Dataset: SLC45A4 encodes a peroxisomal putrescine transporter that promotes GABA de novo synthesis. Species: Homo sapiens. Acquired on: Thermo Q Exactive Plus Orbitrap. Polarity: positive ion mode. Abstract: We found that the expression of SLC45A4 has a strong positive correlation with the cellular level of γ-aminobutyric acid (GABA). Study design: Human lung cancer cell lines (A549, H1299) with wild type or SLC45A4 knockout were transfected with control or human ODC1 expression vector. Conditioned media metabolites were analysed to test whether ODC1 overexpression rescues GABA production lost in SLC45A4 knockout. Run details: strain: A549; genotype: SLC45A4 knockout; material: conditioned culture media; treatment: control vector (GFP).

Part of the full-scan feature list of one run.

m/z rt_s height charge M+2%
215.053 580 4.2e4 - -
201.037 581 6.2e4 - -
344.207 581 4.7e4 - -
227.128 581 3.9e4 - -
115.095 581 3.8e4 - -
235.154 581 3.7e4 - -
481.317 581 4.0e4 - -
271.079 581 5.1e4 - -
175.108 581 4.2e4 - -
138.066 581 3.7e4 - -
182.081 582 3.8e4 - -
203.151 582 5.0e4 - -
206.129 583 4.8e4 - -
197.128 583 3.8e4 - -
153.077 585 3.8e4 - -
146.092 585 5.2e4 - -
209.078 585 4.8e4 - -
157.080 585 5.7e4 - -
274.959 586 4.5e4 - -
114.067 586 3.9e4 - -
89.048 587 4.5e4 - -
380.254 587 4.0e4 - -
98.061 587 3.8e4 - -
174.149 588 4.6e4 - -
540.330 588 3.8e4 - -
170.137 589 6.0e4 - -
120.102 589 3.8e4 - -
338.108 589 4.7e4 - -
232.023 590 6.2e4 - -
328.212 590 4.3e4 - -
183.077 590 4.2e4 - -
155.076 590 4.1e4 - -
194.154 592 5.9e4 - -
239.089 592 8.8e4 - -
650.396 592 3.8e4 - -
266.160 592 3.7e4 - -
150.076 592 3.7e4 - -
385.210 593 4.2e4 - -
564.360 593 3.7e4 - -
249.050 593 1.3e5 - -
